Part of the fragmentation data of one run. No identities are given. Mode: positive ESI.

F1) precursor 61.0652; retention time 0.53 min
40.4947 100; 41.0367 50; 43.0548 47; 44.0588 25; 43.2807 9
40.5475 9; 43.4309 9; 43.0847 9; 43.1883 5; 44.0090 5

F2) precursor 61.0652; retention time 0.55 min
43.0554 100; 40.4929 64; 41.0343 16; 44.0143 15; 56.9639 11
44.0541 10; 43.0919 8; 43.1111 5

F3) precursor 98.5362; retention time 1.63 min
59.0502 100; 43.0553 97; 42.0350 47; 41.0399 20; 61.0085 5

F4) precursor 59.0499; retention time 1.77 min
59.0499 100; 40.4940 12; 42.0323 6; 41.0358 4; 43.0176 3
40.5555 1; 43.0538 1; 45.0141 1; 41.0700 1

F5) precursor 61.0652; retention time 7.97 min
43.0549 100; 47.0139 12; 40.4945 11; 41.0376 9; 41.0591 6
43.1113 4; 47.7031 3

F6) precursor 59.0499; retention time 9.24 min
59.0498 100; 40.4953 14; 41.0387 7; 43.0550 6; 42.0358 4
42.4914 2; 40.5289 1

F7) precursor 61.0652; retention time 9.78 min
40.4951 100; 41.0394 12; 40.9864 11; 40.5335 9; 51.9971 8
41.0519 7; 43.0520 7; 43.0805 5; 47.3179 5

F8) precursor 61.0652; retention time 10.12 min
43.0537 100; 44.0559 25; 43.3077 7; 41.0324 6; 43.0904 5
49.9084 4; 41.0582 3

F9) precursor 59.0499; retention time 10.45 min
59.0497 100; 41.0399 12; 40.4948 11; 43.0536 7; 40.9992 2
44.0306 2; 40.5195 2; 42.0376 1; 43.0156 1; 42.0504 1

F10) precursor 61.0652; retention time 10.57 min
43.0538 100; 43.1084 6; 43.1496 6; 42.0902 5

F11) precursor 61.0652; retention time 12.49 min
43.0549 100; 44.0117 22; 40.9951 21; 44.0589 6

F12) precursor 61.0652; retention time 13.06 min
43.0537 100; 41.0447 13; 43.0200 11; 43.0959 10; 40.4911 9
42.4371 4

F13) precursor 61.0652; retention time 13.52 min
40.4946 100; 43.0566 51; 40.9931 11; 41.0478 9; 40.5516 8
41.0331 6

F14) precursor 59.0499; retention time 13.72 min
59.0496 100; 43.0548 11; 40.4949 10; 41.0389 7; 43.0190 6
56.2510 1

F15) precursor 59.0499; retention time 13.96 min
59.0496 100; 43.0542 30; 40.4941 20; 43.0171 7; 42.0366 5
42.4857 4; 41.0391 3; 41.5818 2; 45.0356 2; 43.1117 1
40.7932 1; 41.5328 1

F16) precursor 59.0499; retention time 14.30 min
59.0504 100; 40.4950 31; 41.0386 25; 41.5131 5; 42.0303 4
43.0533 4; 43.0191 4; 42.0470 3; 44.0260 2; 40.6036 2
41.0970 2; 56.8616 2; 56.8778 1; 43.0753 1

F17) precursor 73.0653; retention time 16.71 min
55.0537 100; 73.0654 74; 53.0207 53; 42.0338 34; 43.0562 17
56.0592 15; 44.0548 9; 54.0205 9; 45.0326 7; 49.9875 6
53.0705 4; 42.6599 4; 58.0648 4; 46.5051 3

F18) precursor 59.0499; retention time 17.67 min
59.0500 100; 41.0402 16; 40.4970 8; 43.0527 5; 45.5422 5
43.0754 2; 44.0502 1; 49.9859 1; 43.0367 1; 44.0673 1

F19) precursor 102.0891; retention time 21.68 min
43.0528 100; 42.0324 45; 41.0371 19; 44.0559 4; 61.0054 3

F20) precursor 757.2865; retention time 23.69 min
757.2860 100; 515.2047 3; 195.0159 1; 516.2084 1

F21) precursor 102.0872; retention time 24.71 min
43.0514 100; 42.0313 42; 41.0356 18; 44.0541 4

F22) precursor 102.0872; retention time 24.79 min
43.0514 100; 42.0312 46; 41.0359 19; 44.0551 3

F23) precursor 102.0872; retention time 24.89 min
43.0516 100; 42.0313 47; 41.0360 18; 44.0551 4

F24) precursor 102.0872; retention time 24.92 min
43.0521 100; 42.0318 48; 41.0364 19; 44.0553 5; 61.0052 4
64.0135 3

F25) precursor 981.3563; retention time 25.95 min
981.3522 100; 819.3015 18; 820.3062 8; 787.2740 4; 803.3069 2
821.3121 2; 788.2819 1; 820.4417 1; 577.2283 1; 819.5271 1
739.2604 1; 740.2391 1

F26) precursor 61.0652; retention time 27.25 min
43.0553 100; 41.0378 19; 43.3646 4; 41.5818 4

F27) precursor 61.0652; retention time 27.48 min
43.0560 100; 41.0370 23; 41.0139 14; 40.4909 12; 41.0536 11
43.3363 7; 43.3608 5; 43.1053 4; 50.5113 4; 50.5011 4
51.2784 4

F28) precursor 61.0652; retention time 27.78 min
43.0542 100; 41.0378 27; 40.4928 10; 44.0119 10; 43.0127 5
42.9025 4; 44.0504 4

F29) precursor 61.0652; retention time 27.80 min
43.0544 100; 41.0370 28; 42.9537 10; 55.5932 7; 43.2444 6
47.2196 6

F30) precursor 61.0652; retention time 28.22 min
43.0567 100; 41.0389 17; 43.2232 10; 41.3971 10; 43.1119 9
46.2413 8

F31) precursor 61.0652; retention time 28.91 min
43.0538 100; 40.4934 46; 41.0354 26; 43.0210 25; 43.0971 6
50.1692 5

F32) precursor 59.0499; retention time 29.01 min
59.0505 100; 41.0410 11; 40.4959 9; 43.0188 7; 43.0532 6
44.0739 1

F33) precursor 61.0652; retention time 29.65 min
43.0540 100; 41.0377 33; 42.0394 14; 41.0670 7; 41.0947 4
43.0989 4; 41.1540 3; 46.7083 3; 43.3121 3

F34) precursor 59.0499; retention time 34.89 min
59.0484 100; 43.0175 20; 41.0390 12; 43.0531 6; 44.0219 3
44.9420 2; 48.1768 1; 53.4068 1

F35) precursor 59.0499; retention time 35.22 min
59.0519 100; 43.0165 40; 43.0538 24; 41.0374 21; 42.0410 6
41.0608 6; 43.0736 5; 43.8724 5; 41.8198 5; 43.1505 4
42.6622 3; 41.1269 3; 55.7104 3; 41.6994 3

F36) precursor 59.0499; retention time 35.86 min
43.0184 100; 59.0502 95; 43.0541 27; 41.0397 11; 40.8553 8
43.0779 6; 55.1371 4; 43.2730 4

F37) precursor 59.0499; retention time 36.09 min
59.0494 100; 43.0191 40; 43.0547 12; 45.1171 3; 42.2791 2
40.1052 2

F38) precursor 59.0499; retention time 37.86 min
43.0175 100; 59.0480 76; 43.0511 21; 41.0378 9; 44.0128 6
42.1060 4

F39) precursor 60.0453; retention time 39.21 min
60.0456 100; 43.0190 48; 45.0350 22; 43.0559 12; 41.0423 3
45.0798 3; 41.5332 2; 42.9191 2

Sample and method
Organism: Fraxinus excelsior
Acquired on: 6520 Q-TOF LC/MS (Agilent)
Genotype: tree genotype B
Material: leaf
Extract: 80% methanol
Health: low susceptibility to ash dieback (tolerant)
Data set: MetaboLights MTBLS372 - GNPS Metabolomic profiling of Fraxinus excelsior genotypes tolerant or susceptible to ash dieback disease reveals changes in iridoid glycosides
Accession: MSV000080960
